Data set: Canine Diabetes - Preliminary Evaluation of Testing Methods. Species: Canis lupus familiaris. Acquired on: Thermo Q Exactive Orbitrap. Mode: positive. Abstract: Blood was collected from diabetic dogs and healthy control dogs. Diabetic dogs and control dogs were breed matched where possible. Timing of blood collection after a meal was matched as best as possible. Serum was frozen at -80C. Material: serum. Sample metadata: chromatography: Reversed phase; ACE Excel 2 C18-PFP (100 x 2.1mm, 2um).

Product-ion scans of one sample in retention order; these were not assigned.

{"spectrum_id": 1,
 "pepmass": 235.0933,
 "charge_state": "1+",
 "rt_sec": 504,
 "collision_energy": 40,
 "ms2": [[56.226, 68], [60.301, 70], [69.265, 87], [105.325, 80], [191.859, 93], [235.095, 100]]}

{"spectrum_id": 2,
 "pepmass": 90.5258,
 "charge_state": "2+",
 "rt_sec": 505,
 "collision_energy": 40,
 "ms2": [[56.965, 100], [58.505, 6], [67.510, 43], [76.515, 43], [79.018, 6], [85.520, 8], [88.023, 16], [97.643, 3]]}

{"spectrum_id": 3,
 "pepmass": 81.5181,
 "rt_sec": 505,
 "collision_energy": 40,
 "ms2": [[56.965, 100], [58.505, 7], [59.521, 5], [67.510, 46], [71.029, 11], [76.515, 49]]}

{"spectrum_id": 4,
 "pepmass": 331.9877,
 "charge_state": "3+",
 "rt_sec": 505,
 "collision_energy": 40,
 "ms2": [[97.654, 39], [107.033, 41], [140.143, 100], [184.618, 39], [239.503, 48], [681.703, 52], [723.198, 49], [867.116, 42]]}

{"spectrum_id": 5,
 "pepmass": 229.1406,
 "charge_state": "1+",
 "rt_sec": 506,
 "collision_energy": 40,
 "ms2": [[50.219, 14], [63.209, 14], [64.773, 13], [172.789, 14], [229.141, 100]]}

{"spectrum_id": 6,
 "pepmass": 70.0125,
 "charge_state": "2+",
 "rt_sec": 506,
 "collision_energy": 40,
 "ms2": [[57.562, 81], [64.442, 100], [65.244, 90], [81.704, 76]]}

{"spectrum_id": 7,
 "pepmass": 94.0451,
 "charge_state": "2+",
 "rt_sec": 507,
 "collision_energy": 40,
 "ms2": [[50.516, 3], [59.521, 20], [68.527, 15], [71.029, 100], [71.530, 13], [72.028, 9], [80.034, 52], [80.535, 7], [81.033, 4], [82.537, 8], [89.040, 4], [100.024, 4], [118.035, 4]]}

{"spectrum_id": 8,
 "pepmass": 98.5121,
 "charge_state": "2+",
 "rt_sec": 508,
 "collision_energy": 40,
 "ms2": [[55.227, 5], [56.965, 85], [57.045, 8], [63.238, 5], [67.510, 21], [67.879, 6], [72.044, 10], [72.937, 6], [76.515, 28], [78.102, 5], [79.018, 6], [87.004, 100], [88.023, 9], [96.009, 28], [112.441, 6], [113.964, 46], [116.972, 6], [131.974, 28], [156.720, 6]]}

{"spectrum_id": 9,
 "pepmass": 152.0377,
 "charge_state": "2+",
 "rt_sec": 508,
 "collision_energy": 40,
 "ms2": [[56.965, 34], [60.615, 20], [62.464, 20], [68.952, 20], [77.013, 20], [88.004, 44], [88.023, 30], [93.748, 20], [97.010, 100], [99.512, 39], [100.024, 40], [105.003, 35], [106.477, 19], [107.085, 24], [110.060, 48], [118.035, 36], [128.019, 34], [134.060, 23], [160.028, 47], [172.952, 30], [211.126, 20], [227.790, 20]]}

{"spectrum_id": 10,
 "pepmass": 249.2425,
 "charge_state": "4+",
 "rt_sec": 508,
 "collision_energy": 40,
 "ms2": [[87.606, 13], [91.863, 10], [140.143, 100], [157.930, 11], [158.290, 12], [204.216, 12], [226.953, 15], [259.288, 12], [302.280, 13], [376.912, 12], [464.418, 13], [773.771, 13], [811.833, 12], [864.532, 12]]}

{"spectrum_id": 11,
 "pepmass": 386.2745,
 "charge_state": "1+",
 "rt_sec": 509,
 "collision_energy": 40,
 "ms2": [[59.049, 70], [70.972, 40], [89.060, 100], [133.086, 40]]}

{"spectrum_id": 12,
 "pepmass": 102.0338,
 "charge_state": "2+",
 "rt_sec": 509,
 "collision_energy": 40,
 "ms2": [[56.965, 100], [58.505, 9], [60.045, 9], [67.510, 43], [76.515, 54], [79.018, 26], [85.521, 10], [88.023, 34], [97.029, 4]]}

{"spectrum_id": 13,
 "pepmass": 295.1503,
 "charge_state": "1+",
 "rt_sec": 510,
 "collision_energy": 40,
 "ms2": [[59.049, 72], [88.022, 73], [88.904, 37], [162.040, 100], [266.771, 42], [295.148, 58]]}

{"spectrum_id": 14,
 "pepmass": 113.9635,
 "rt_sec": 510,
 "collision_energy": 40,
 "ms2": [[71.029, 100], [72.937, 6], [80.034, 55], [90.948, 4], [91.001, 4], [100.024, 5]]}

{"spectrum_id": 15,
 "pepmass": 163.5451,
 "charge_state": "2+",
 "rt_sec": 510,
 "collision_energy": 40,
 "ms2": [[55.687, 9], [61.233, 11], [69.085, 9], [73.065, 11], [80.945, 23], [105.001, 10], [116.966, 88], [118.035, 15], [139.982, 54], [140.030, 100], [140.983, 10], [141.020, 10], [157.779, 10], [211.080, 10]]}

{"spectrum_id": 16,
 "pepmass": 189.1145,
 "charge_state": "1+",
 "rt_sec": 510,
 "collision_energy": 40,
 "ms2": [[173.084, 3], [174.091, 100], [175.094, 6]]}

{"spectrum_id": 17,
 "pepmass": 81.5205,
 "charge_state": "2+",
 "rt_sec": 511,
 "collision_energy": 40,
 "ms2": [[56.965, 100], [58.505, 7], [67.510, 37], [67.862, 6], [73.605, 8], [76.515, 48], [85.520, 6], [86.904, 7], [95.793, 6], [96.764, 7], [102.501, 6], [122.484, 6], [122.642, 6], [134.192, 7], [151.637, 6]]}

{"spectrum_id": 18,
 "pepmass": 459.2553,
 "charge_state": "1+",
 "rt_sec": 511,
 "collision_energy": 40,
 "ms2": [[318.820, 6], [329.279, 6], [361.196, 6], [459.256, 100]]}

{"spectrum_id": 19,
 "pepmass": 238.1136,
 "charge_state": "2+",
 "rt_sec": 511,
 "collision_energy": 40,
 "ms2": [[53.162, 76], [56.965, 87], [76.118, 83], [123.449, 100], [165.054, 75], [165.097, 85]]}

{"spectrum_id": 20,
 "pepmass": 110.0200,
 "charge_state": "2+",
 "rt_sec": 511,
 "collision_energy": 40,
 "ms2": [[72.937, 6], [77.999, 5], [87.004, 100], [87.506, 5], [96.009, 28], [97.009, 3], [98.512, 5], [113.963, 28], [131.974, 20]]}

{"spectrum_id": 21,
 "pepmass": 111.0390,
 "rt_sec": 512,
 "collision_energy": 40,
 "ms2": [[56.965, 22], [72.937, 5], [77.013, 3], [77.999, 4], [79.018, 3], [86.018, 4], [87.004, 100], [88.005, 3], [88.023, 15], [90.948, 3], [96.009, 25], [97.009, 16]]}

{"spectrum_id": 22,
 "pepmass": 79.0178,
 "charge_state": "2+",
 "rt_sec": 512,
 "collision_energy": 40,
 "ms2": [[56.965, 100], [58.505, 6], [60.045, 33], [67.510, 35], [76.515, 37], [85.520, 9], [92.621, 7]]}

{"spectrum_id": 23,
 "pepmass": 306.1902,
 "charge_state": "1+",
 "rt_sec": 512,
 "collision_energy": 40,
 "ms2": [[51.047, 98], [67.193, 90], [91.845, 97], [96.377, 89], [138.067, 99], [140.311, 100], [232.247, 86]]}

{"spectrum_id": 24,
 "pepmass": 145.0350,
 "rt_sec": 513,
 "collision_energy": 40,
 "ms2": [[56.965, 4], [60.987, 3], [62.929, 20], [78.997, 6], [84.960, 15], [90.020, 3], [97.008, 28], [99.003, 5], [102.970, 4], [121.966, 26], [122.019, 100]]}

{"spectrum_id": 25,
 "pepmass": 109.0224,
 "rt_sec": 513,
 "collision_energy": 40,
 "ms2": [[72.937, 5], [77.999, 5], [86.007, 12], [87.004, 100], [90.948, 3], [96.009, 27]]}

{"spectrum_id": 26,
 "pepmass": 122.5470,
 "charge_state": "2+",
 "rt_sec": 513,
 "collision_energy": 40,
 "ms2": [[56.965, 85], [58.505, 9], [67.510, 40], [70.013, 6], [76.515, 42], [79.018, 77], [79.520, 4], [85.520, 5], [88.023, 100], [88.525, 4], [90.526, 3], [97.029, 8], [99.531, 5]]}

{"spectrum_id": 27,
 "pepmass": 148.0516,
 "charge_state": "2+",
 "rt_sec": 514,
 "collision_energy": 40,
 "ms2": [[56.965, 18], [59.049, 10], [64.927, 21], [66.916, 10], [86.050, 8], [88.573, 9], [88.631, 9], [94.042, 8], [97.007, 20], [105.472, 9], [123.964, 55], [124.015, 100], [125.036, 12], [125.961, 32], [142.026, 12], [143.001, 11], [161.012, 92], [169.033, 10], [179.023, 56], [226.055, 10], [247.204, 9], [263.425, 10]]}

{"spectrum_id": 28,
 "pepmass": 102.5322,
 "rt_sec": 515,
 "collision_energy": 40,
 "ms2": [[56.965, 100], [61.040, 4], [79.018, 25], [88.023, 36], [97.029, 4]]}

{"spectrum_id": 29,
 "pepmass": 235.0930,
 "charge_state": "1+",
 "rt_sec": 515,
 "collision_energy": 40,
 "ms2": [[52.272, 75], [55.894, 79], [74.317, 74], [76.140, 100], [84.884, 88], [89.440, 81], [97.166, 97], [104.577, 96], [128.982, 100]]}

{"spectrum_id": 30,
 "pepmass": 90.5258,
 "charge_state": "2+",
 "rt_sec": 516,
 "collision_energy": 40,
 "ms2": [[56.965, 100], [58.505, 6], [67.510, 43], [76.515, 62], [79.018, 5], [85.520, 15], [88.023, 15], [93.467, 4], [112.879, 4]]}
